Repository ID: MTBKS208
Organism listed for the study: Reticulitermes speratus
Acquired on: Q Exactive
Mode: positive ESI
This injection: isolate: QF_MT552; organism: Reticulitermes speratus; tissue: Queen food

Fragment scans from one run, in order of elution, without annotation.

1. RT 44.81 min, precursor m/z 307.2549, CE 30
69.0707|38 / 70.0741|21 / 111.1174|100 / 112.1207|74 / 113.1240|30 / 201.1756|6

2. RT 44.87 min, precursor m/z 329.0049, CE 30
98.9848|100 / 174.9928|8 / 176.9896|5 / 184.9692|6

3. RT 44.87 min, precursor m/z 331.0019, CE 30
98.9848|100 / 111.0810|4 / 123.0813|4 / 169.0865|7 / 174.9926|5 / 176.9895|9 / 225.0447|5

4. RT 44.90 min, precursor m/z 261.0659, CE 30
90.9482|6 / 113.9642|10 / 118.9431|8 / 131.9744|5 / 135.9457|24 / 136.9539|10 / 141.9589|37 / 153.9563|25 / 157.1226|7 / 158.9746|14 / 159.9481|7 / 159.9694|49 / 160.9895|7 / 162.9692|5 / 177.9567|100 / 179.0007|18 / 185.9849|9 / 189.9929|5 / 202.0160|11 / 205.0164|5 / 217.9884|20 / 220.0039|15

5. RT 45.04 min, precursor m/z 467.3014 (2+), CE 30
73.0291|6 / 75.0809|4 / 78.8992|4 / 79.5955|4 / 80.0552|7 / 87.0446|12 / 89.0605|99 / 91.5913|18 / 102.0681|19 / 107.0709|5 / 113.7704|5 / 124.0808|6 / 133.0864|100 / 139.5110|5 / 155.0988|6 / 175.0977|5 / 177.1122|20 / 367.7861|6 / 385.7961|16 / 433.6613|5 / 809.1859|8

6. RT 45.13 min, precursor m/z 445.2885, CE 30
57.0707|10 / 61.0297|10 / 69.0709|15 / 80.0556|22 / 87.0448|21 / 89.0606|100 / 91.0581|21 / 102.0681|14 / 107.0859|11 / 115.8440|11 / 126.0240|13 / 133.0868|75 / 167.0558|17 / 177.1131|24 / 203.1283|56 / 359.0303|26

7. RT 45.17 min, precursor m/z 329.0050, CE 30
98.9848|100 / 159.0421|6 / 174.9925|10 / 184.9696|5

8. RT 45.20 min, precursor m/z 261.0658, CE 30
90.9481|5 / 113.9642|9 / 118.9431|7 / 131.9748|4 / 135.9458|22 / 136.9540|10 / 141.9588|35 / 153.9562|20 / 157.1227|8 / 158.9745|16 / 159.9471|10 / 159.9696|47 / 160.9902|6 / 177.9567|100 / 178.9602|5 / 179.0005|16 / 185.9851|9 / 189.9932|6 / 202.0156|8 / 217.9880|22 / 220.0034|16

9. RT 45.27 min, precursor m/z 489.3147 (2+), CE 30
80.0549|14 / 87.0444|18 / 89.0606|100 / 91.5934|51 / 97.0653|13 / 97.5664|12 / 101.7846|10 / 102.5497|10 / 104.6362|12 / 107.2822|12 / 124.9481|11 / 133.0860|70 / 161.4483|11 / 177.1123|32 / 309.5907|13 / 671.3069|13

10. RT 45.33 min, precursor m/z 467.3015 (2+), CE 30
73.0293|7 / 73.0655|6 / 80.0553|16 / 87.0444|15 / 89.0606|100 / 91.5949|27 / 102.0680|19 / 124.0808|7 / 131.0705|6 / 133.0863|81 / 164.1041|6 / 177.1121|27 / 212.5925|5 / 228.4642|5 / 309.2651|5 / 330.2149|5 / 436.5540|7 / 436.6206|6 / 453.0393|5 / 834.4533|7 / 834.6802|5 / 894.4957|5

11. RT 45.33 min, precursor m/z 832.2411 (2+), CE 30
126.5589|28 / 141.1237|25 / 155.0442|27 / 167.0549|30 / 239.0957|54 / 285.0095|60 / 299.0624|100 / 302.5861|39 / 317.1523|37 / 334.5896|38 / 355.0699|87 / 386.9206|37 / 490.4321|41 / 938.6099|44 / 1635.0941|76

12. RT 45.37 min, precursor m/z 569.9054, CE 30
65.0910|27 / 107.0616|29 / 118.8514|29 / 195.1955|36 / 256.0223|36 / 422.8040|100 / 562.0760|42

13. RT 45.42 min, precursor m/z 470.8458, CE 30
60.4011|40 / 66.2761|41 / 86.9058|42 / 91.5908|100 / 91.5954|67 / 94.1570|47 / 108.6549|45 / 136.5829|50 / 309.0739|70 / 374.0394|56 / 381.4930|54

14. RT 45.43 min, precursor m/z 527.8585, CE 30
54.3487|32 / 70.4941|37 / 91.5928|100 / 106.5337|43 / 109.1007|40 / 114.6570|37 / 344.6883|55

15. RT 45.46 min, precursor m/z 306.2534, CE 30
69.0707|36 / 70.0740|15 / 111.1174|100 / 112.1207|83 / 113.1240|9 / 200.1730|8

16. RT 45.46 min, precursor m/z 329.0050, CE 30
98.9848|100 / 159.0423|6 / 174.9927|9 / 176.9901|4 / 184.9697|6

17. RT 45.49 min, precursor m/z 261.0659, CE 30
113.9643|8 / 118.9432|8 / 135.9455|26 / 136.9537|13 / 141.9590|39 / 153.9563|25 / 157.1225|8 / 158.9748|16 / 159.9472|10 / 159.9695|46 / 160.9900|7 / 162.9691|6 / 163.9771|5 / 177.9567|100 / 179.0004|16 / 185.9848|10 / 189.9925|5 / 196.0032|4 / 202.0159|11 / 205.0159|4 / 217.9876|18 / 220.0035|16

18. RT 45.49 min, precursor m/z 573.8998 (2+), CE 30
88.9198|17 / 91.5951|22 / 92.5311|15 / 92.7156|15 / 93.0269|17 / 94.1553|15 / 136.9239|14 / 251.0486|22 / 308.1237|19 / 314.7459|20 / 381.8003|34 / 426.7981|100 / 464.9404|19 / 489.8055|39 / 697.4162|20

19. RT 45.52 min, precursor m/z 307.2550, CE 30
69.0707|39 / 70.0741|17 / 111.1174|100 / 112.1207|80 / 113.1240|28 / 200.1728|7 / 201.1754|8

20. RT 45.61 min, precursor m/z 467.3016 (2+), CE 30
66.8146|5 / 68.3584|7 / 68.5991|6 / 73.0293|9 / 80.0555|18 / 87.0448|8 / 89.0605|100 / 89.9667|6 / 91.5938|27 / 97.5999|6 / 102.0682|12 / 124.0808|9 / 133.0862|55 / 159.7220|8 / 177.1128|27 / 199.1259|10 / 221.1386|12 / 266.0123|6 / 267.5192|7

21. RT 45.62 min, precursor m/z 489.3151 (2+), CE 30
73.0294|11 / 75.7800|10 / 84.6347|11 / 87.0446|13 / 89.0606|100 / 89.2788|9 / 91.5940|39 / 102.0678|10 / 124.0810|18 / 133.0861|73 / 177.1128|37 / 201.7288|11 / 318.2285|11 / 358.4821|15 / 454.6607|13 / 505.6197|11 / 897.6048|12

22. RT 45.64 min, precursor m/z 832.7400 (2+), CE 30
121.1015|31 / 135.1170|34 / 149.6553|32 / 269.1628|35 / 299.0623|100 / 355.0703|74 / 359.0312|42 / 492.0676|41 / 561.4915|78 / 646.5950|48 / 1625.8099|62

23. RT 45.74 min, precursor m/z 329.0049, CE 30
98.9848|100 / 174.9925|10 / 184.9701|5

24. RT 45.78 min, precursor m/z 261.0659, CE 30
90.9483|4 / 113.9642|9 / 118.9430|10 / 131.9743|4 / 135.9457|24 / 136.9537|9 / 141.9589|35 / 153.9563|23 / 157.1232|6 / 158.9747|15 / 159.9474|9 / 159.9696|39 / 160.9895|7 / 162.9697|4 / 177.9567|100 / 179.0004|16 / 185.9853|12 / 189.9934|6 / 196.0036|5 / 202.0163|11 / 217.9879|21 / 220.0033|16

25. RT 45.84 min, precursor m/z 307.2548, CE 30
69.0708|35 / 70.0741|20 / 71.0498|4 / 111.1175|100 / 112.1207|83 / 113.1241|30 / 201.1757|4

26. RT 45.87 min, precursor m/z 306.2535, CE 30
69.0707|38 / 70.0740|16 / 111.1175|100 / 112.1207|86 / 113.1240|9 / 200.1730|8

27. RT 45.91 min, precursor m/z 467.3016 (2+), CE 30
80.0551|13 / 81.1707|8 / 88.3095|7 / 89.0605|100 / 91.5918|29 / 102.0686|10 / 107.0713|7 / 124.0817|8 / 129.3650|7 / 133.0863|59 / 144.6823|7 / 154.6652|8 / 157.4035|7 / 177.1120|23 / 194.4135|8 / 215.2398|6 / 292.5620|8 / 380.1202|8 / 459.7649|9 / 839.2957|8

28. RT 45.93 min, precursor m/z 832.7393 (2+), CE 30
121.1013|30 / 131.7217|20 / 135.1158|26 / 196.7604|23 / 204.2940|30 / 205.3681|23 / 239.0947|39 / 299.0621|60 / 311.2584|43 / 339.7972|26 / 355.0707|42 / 359.0274|51 / 360.0350|33 / 399.8996|28 / 440.2617|35 / 458.2517|35 / 561.4921|100 / 727.3550|33 / 1243.0773|36

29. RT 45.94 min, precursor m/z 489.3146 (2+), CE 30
73.0290|10 / 75.0968|7 / 87.0448|14 / 89.0604|100 / 91.5920|32 / 99.2272|7 / 102.0677|10 / 107.0712|8 / 133.0863|75 / 133.2543|7 / 147.0850|8 / 165.7980|8 / 177.1124|29 / 200.5253|7 / 234.2097|8

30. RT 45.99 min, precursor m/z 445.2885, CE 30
63.9992|11 / 69.0924|10 / 73.0292|18 / 80.0552|21 / 89.0606|100 / 126.8804|12 / 133.0865|60 / 136.8541|16 / 177.1127|14 / 203.1282|49 / 204.1329|13 / 327.6650|13 / 359.0311|24 / 391.1525|12
